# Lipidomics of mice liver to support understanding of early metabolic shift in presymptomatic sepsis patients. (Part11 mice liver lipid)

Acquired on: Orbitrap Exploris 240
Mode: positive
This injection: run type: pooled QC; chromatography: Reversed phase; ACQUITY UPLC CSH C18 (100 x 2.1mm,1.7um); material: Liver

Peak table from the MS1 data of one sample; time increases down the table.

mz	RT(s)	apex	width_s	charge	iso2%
783.067	565	2.1e6	9	-	-
850.556	565	1.9e6	11	1	16
779.559	565	1.8e6	7	2	-
730.539	565	1.2e6	9	1	29
880.534	565	5.9e5	14	-	-
464.748	565	5.8e5	8	-	-
854.247	565	4.1e5	7	-	-
285.010	565	3.0e5	11	-	-
399.770	566	1.1e6	8	2	-
1152.366	566	9.4e5	5	-	-
780.561	566	9.4e5	11	-	-
814.053	566	9.0e5	9	-	-
833.673	566	8.4e5	11	-	-
909.233	566	8.2e5	10	-	-
1109.170	566	7.7e5	7	-	-
1162.860	566	6.2e5	5	-	-
847.545	566	5.3e5	12	2	-
829.558	566	4.7e5	12	-	-
822.596	566	4.1e5	8	-	-
815.561	566	4.1e5	9	-	-
987.235	566	3.6e5	13	-	-
687.496	567	3.0e6	13	-	-
892.214	567	2.6e6	12	-	-
844.536	567	2.1e6	13	-	-
798.600	567	2.0e6	9	1	-
818.358	567	1.5e6	9	-	-
1076.286	567	8.4e5	8	-	-
1159.849	567	8.0e5	8	-	-
818.639	567	6.5e5	12	-	-
881.538	567	6.0e5	11	-	-
1193.844	567	5.8e5	8	2	-
945.545	567	5.6e5	12	-	-
826.273	567	4.9e5	8	-	-
828.555	567	4.0e5	11	-	-
834.510	567	3.8e5	16	-	-
912.527	567	9.9e5	12	-	-
840.210	567	6.7e5	9	1	-
864.319	567	4.9e5	10	-	-
752.559	567	3.6e5	13	-	-
866.525	567	3.2e5	9	-	-
1149.309	567	3.1e5	6	-	-
864.266	568	2.5e6	9	1	64
819.198	568	1.3e6	8	-	-
804.160	568	8.0e5	12	1	-
984.238	568	7.6e5	11	1	-
908.241	568	6.5e5	8	-	-
1074.287	568	6.4e5	14	1	-
834.679	568	5.9e5	11	-	-
859.305	568	5.4e5	11	-	-
974.499	568	5.3e5	10	-	-
204.573	568	4.1e5	10	-	-
846.542	568	3.9e5	13	-	-
763.640	568	3.7e5	6	-	-
1164.233	568	3.7e5	8	-	-
893.297	568	3.3e5	20	-	-
878.282	568	3.2e5	7	-	-
304.300	568	3.0e5	10	-	-
741.194	569	2.3e6	9	1	57
819.178	569	1.9e6	9	1	42
916.549	569	1.2e6	11	1	-
299.062	569	1.1e6	10	1	-
359.028	569	7.9e5	7	-	-
820.584	569	7.3e5	9	-	-
950.178	569	5.8e5	9	-	-
783.638	569	4.4e5	16	-	-
429.089	569	4.2e5	7	-	-
852.300	569	3.6e5	5	-	-
204.823	569	3.6e5	9	-	-
891.211	569	2.8e6	11	-	-
893.212	569	2.5e6	12	-	-
860.328	569	2.3e6	9	1	60
801.161	569	2.3e6	10	1	62
819.381	569	1.5e6	9	-	-
845.292	569	1.0e6	9	-	-
910.226	569	9.0e5	7	1	-
878.339	569	5.6e5	7	-	-
913.528	569	5.1e5	15	-	-
615.180	569	4.9e5	8	-	-
268.978	569	3.6e5	8	-	-
895.128	569	3.4e5	6	-	-
874.343	570	3.6e6	10	1	59
968.294	570	1.4e6	10	-	-
931.197	570	1.2e6	9	1	93
947.180	570	1.2e6	7	1	78
819.360	570	1.1e6	7	-	-
915.117	570	8.8e5	8	1	-
868.264	570	5.1e5	7	-	-
832.293	570	4.5e5	8	-	-
205.072	570	3.1e5	7	-	-
227.448	570	2.9e5	11	-	-
969.298	571	1.4e6	10	1	-
818.198	571	1.1e6	3	-	-
839.211	571	8.3e5	12	-	-
355.070	571	5.7e5	10	-	-
445.120	571	4.0e5	12	-	-
729.124	571	3.3e5	5	-	-
982.311	571	3.1e6	10	1	81
920.200	571	7.5e5	8	1	-
953.250	571	6.0e5	4	-	-
918.115	571	5.9e5	5	-	-
